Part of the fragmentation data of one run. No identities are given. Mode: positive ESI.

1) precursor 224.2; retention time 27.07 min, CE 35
       m/z     Height
=====================
     116.3          6
     138.1          6
     159.0          6
     161.1         26
     162.2         10
     182.2          9
     183.1         35
     187.0          6
     188.0          8
     189.1         13
     190.1          7
     196.1         11
     197.2         16
     198.9          8
     206.1         23
     207.2         94
     208.1        100
     210.0          8

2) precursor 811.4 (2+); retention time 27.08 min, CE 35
       m/z     Height
=====================
     666.3          6
     667.1          3
     679.9         11
     680.6         35
     723.0         11
     736.9        100
     737.8          6
     788.3         12
     789.1          8
     793.6          6
     802.0          3
    1066.5          5
    1164.5          6
    1165.6         13
    1166.6          4
    1221.7          4
    1222.5          5
    1223.6          3

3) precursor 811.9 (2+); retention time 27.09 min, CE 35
       m/z     Height
=====================
     666.2          4
     666.9         12
     680.2         24
     681.0         42
     723.2         14
     728.5          5
     736.7         29
     737.5        100
     738.5          5
     788.9         17
     789.5          7
     794.2         11
     802.6          5
    1066.5          5
    1067.5          5
    1165.4         11
    1166.5         17
    1223.5          6

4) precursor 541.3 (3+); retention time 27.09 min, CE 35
       m/z     Height
=====================
     491.3         12
     509.7         10
     525.6          5
     736.6        100

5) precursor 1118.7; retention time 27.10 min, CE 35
       m/z     Height
=====================
     663.0         19
     809.3         18
    1095.8        100
    1101.3         45

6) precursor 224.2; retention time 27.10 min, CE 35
       m/z     Height
=====================
     148.0          4
     154.1          5
     159.0          6
     161.1         18
     165.1          5
     167.8          6
     177.9         30
     183.0         83
     187.1          5
     189.0         15
     193.0          5
     196.0         31
     197.0         30
     198.9          9
     206.2         19
     207.1         84
     208.1        100
     210.2          8

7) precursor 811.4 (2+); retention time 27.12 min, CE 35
       m/z     Height
=====================
     666.6         11
     680.3         50
     723.0         15
     727.9          6
     736.4         11
     737.1        100
     788.5         19
     793.3          5
     794.0          6
     995.5          4
    1065.4          3
    1066.5          8
    1164.5          8
    1165.5         16
    1166.6          4
    1222.5          8

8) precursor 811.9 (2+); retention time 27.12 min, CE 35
       m/z     Height
=====================
     666.7          9
     680.2         19
     681.0         41
     722.9          7
     723.6          9
     728.5          5
     737.2        100
     738.0         15
     789.0         19
     794.1         10
    1066.4          3
    1067.5          6
    1164.5          4
    1165.5          8
    1166.5         13
    1167.6          3
    1222.6          3
    1223.5          5

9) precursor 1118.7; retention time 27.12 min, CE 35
       m/z     Height
=====================
     687.2         75
     807.2        100

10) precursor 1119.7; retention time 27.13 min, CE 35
       m/z     Height
=====================
     485.4         44
     682.2        100
    1085.6         25

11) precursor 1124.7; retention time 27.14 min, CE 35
       m/z     Height
=====================
     864.4          3
     995.0          4
     995.7          6
    1038.6          4
    1066.0         40
    1066.7        100
    1067.6          5
    1096.5          5
    1106.6         32

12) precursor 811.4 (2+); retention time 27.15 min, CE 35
       m/z     Height
=====================
     666.2         18
     680.3         59
     681.0         16
     722.8         15
     728.1          7
     736.7        100
     737.5         31
     788.3         18
     789.1         11
     793.4          7
     794.0          8
     802.2          6
    1065.5          5
    1066.5          9
    1164.5          9
    1165.5         19
    1166.5          5
    1222.5          9

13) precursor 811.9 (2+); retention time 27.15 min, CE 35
       m/z     Height
=====================
     666.1          5
     667.0         12
     680.2         18
     680.9         33
     681.6          7
     723.3         14
     728.4          4
     737.2        100
     737.9         16
     788.8         13
     789.6          6
     794.1         10
    1066.5          6
    1067.4          4
    1164.5          5
    1165.5         10
    1166.5         12
    1223.5          6

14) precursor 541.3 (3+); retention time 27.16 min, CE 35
       m/z     Height
=====================
     491.5         16
     497.8          4
     509.7          9
     525.8          5
     680.0          6
     736.5        100

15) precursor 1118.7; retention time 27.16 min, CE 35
       m/z     Height
=====================
     486.5         71
     604.9         41
     963.1        100

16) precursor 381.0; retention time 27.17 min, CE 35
       m/z     Height
=====================
     312.0         32
     313.0        100

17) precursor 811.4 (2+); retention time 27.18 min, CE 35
       m/z     Height
=====================
     666.2         10
     667.0          4
     680.3         42
     681.0         11
     722.8         15
     727.7          3
     736.8        100
     737.5         24
     788.5         19
     793.4          4
     794.1          6
     995.4          3
    1066.4          8
    1164.5          8
    1165.5         15
    1166.5          3
    1221.7          4
    1222.6          7

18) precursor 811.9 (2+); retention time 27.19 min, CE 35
       m/z     Height
=====================
     666.8         15
     680.3         29
     681.0         37
     722.9          7
     723.7         12
     728.7          6
     736.8         32
     737.5        100
     738.5          5
     789.0         29
     794.1         10
     802.5          6
    1066.4          6
    1067.5          6
    1165.4         13
    1166.5         14
    1222.1          4
    1223.6          6

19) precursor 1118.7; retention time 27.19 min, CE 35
       m/z     Height
=====================
     665.3         98
     938.6        100
    1074.9         39
    1100.0         77
    1102.2         66

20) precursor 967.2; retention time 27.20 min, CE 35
       m/z     Height
=====================
     395.4         32
     592.8         96
     630.2         85
     633.4         96
     803.9         55
     923.4         92
     935.3        100
     948.5         86
     949.5         50

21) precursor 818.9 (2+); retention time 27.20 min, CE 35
       m/z     Height
=====================
     472.3         12
     665.8         10
     666.5         11
     680.2         67
     736.6         81
     737.5         11
     744.3         10
     777.8         36
     778.6         30
     786.6        100
     787.5         18
     800.8         15
    1065.4         17
    1066.6          9
    1164.5         52
    1165.6         29
    1221.6         13
    1358.5         11

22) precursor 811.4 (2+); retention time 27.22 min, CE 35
       m/z     Height
=====================
     666.2         13
     680.2         50
     681.0         18
     722.8         16
     723.6          5
     728.0          8
     736.8        100
     737.6         36
     788.3         21
     789.0          7
     793.6         13
    1065.4          6
    1066.4         10
    1164.6         10
    1165.6         18
    1166.6          8
    1221.6          5
    1222.5          9

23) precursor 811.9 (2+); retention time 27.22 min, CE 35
       m/z     Height
=====================
     666.1          8
     666.9         14
     680.3         35
     681.0         53
     722.8          7
     723.5         16
     736.9         70
     737.5        100
     788.9         33
     794.1         13
     995.4          6
    1066.5          7
    1067.5          9
    1164.6          7
    1165.5         15
    1166.5         18
    1222.6          9
    1223.6          7

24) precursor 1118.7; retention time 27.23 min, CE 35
       m/z     Height
=====================
     682.2         78
     925.6         39
    1104.9         49
    1113.3        100
    1114.7         93

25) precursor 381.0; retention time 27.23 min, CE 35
       m/z     Height
=====================
     312.0         33
     312.9        100

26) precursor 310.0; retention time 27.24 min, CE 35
       m/z     Height
=====================
     177.0          4
     202.0          9
     204.0         18
     208.1          5
     209.1          5
     244.0         24
     245.2          6
     246.0         55
     247.1          8
     267.9         44
     282.0        100

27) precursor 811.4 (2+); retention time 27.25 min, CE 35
       m/z     Height
=====================
     666.2         13
     680.0         17
     680.6         41
     681.4          4
     723.0         12
     727.8          4
     736.8        100
     737.5         25
     788.6         24
     793.2          4
     794.0          6
     995.4          3
    1065.4          4
    1066.4          9
    1164.5          8
    1165.5         19
    1166.5          6
    1222.5          7

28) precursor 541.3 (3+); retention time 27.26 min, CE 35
       m/z     Height
=====================
     491.5         20
     497.8          7
     509.7         13
     525.4          7
     526.1          4
     680.1         11
     736.3        100
     736.9         79

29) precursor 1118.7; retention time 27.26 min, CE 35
       m/z     Height
=====================
     647.4         28
     648.1         51
     868.2         82
     993.6        100
    1059.3         82

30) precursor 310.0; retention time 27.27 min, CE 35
       m/z     Height
=====================
     177.0          7
     202.1          9
     204.0         19
     208.1          4
     209.1          5
     244.0         30
     245.2          7
     246.1         56
     247.1          9
     267.9         40
     282.0        100

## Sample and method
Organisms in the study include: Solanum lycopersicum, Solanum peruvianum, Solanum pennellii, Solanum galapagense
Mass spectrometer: LTQ-FT (Thermo Fisher Scientific)
Sample: cultivar: Furikoma; tissue: fruit; organism: Solanum lycopersicum
Data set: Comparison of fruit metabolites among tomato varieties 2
